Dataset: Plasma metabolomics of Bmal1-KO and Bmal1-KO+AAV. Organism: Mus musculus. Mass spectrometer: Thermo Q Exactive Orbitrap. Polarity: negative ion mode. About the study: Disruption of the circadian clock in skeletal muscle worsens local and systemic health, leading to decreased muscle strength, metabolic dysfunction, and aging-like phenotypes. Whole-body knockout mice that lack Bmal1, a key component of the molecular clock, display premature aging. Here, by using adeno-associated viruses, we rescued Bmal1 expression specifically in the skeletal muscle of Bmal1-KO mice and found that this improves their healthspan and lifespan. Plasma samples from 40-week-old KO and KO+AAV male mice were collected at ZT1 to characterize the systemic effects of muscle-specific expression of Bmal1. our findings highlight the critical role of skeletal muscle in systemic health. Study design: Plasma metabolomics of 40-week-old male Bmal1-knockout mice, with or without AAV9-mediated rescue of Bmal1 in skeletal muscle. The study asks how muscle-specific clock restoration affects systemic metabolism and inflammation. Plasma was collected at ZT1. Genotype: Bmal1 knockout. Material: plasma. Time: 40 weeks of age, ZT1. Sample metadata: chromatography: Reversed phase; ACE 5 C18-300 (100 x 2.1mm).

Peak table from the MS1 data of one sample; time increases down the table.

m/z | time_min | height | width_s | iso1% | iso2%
629.454 | 16.05 | 6.6e5 | 3 | 45 | 11
607.472 | 16.05 | 5.1e5 | 2 | 50 | 6
339.210 | 16.05 | 1.9e5 | 3 | 27 | 28
439.207 | 16.06 | 4.0e5 | 4 | - | -
361.192 | 16.06 | 1.5e5 | 4 | - | -
449.163 | 16.06 | 1.1e5 | 4 | - | -
859.533 | 16.06 | 1.3e5 | 81 | - | -
399.219 | 16.06 | 1.2e5 | 4 | - | -
388.210 | 16.06 | 2.0e5 | 5 | - | -
494.361 | 16.10 | 1.3e5 | 5 | - | -
748.570 | 16.14 | 1.5e5 | 10 | - | -
397.235 | 16.19 | 3.0e5 | 3 | 26 | 4
157.012 | 16.23 | 2.5e5 | 11 | 5 | -
622.407 | 16.23 | 3.2e5 | 8 | 37 | -
664.380 | 16.23 | 1.6e5 | 6 | 34 | 8
146.923 | 16.23 | 1.3e5 | 7 | - | -
258.981 | 16.24 | 1.5e5 | 6 | - | -
523.327 | 16.27 | 1.0e5 | 4 | 32 | -
427.306 | 16.28 | 2.2e5 | 3 | 28 | -
117.019 | 16.28 | 4.8e5 | 10 | - | -
417.277 | 16.28 | 1.1e5 | 3 | 21 | 36
401.290 | 16.29 | 6.6e5 | 4 | 24 | 5
635.524 | 16.29 | 2.6e5 | 3 | 43 | -
391.261 | 16.29 | 6.2e5 | 3 | 26 | 35
425.162 | 16.30 | 1.6e5 | 6 | - | -
315.209 | 16.30 | 4.3e5 | 3 | 22 | 32
649.442 | 16.31 | 1.2e5 | 5 | - | -
415.207 | 16.31 | 4.7e5 | 5 | 24 | -
581.454 | 16.31 | 3.9e5 | 4 | 44 | 13
375.220 | 16.31 | 1.1e5 | 6 | - | -
486.398 | 16.32 | 3.0e5 | 19 | 33 | 8
549.342 | 16.32 | 1.6e5 | 4 | 34 | -
364.210 | 16.34 | 1.2e5 | 3 | - | -
377.267 | 16.34 | 1.3e5 | 7 | 29 | -
605.405 | 16.36 | 1.2e5 | 9 | 41 | -
489.277 | 16.37 | 2.2e5 | 11 | 32 | 6
329.269 | 16.39 | 1.9e5 | 8 | 20 | -
351.251 | 16.41 | 4.5e5 | 8 | 21 | 3
829.577 | 16.48 | 1.5e5 | 71 | - | -
299.259 | 16.48 | 1.8e5 | 4 | 21 | -
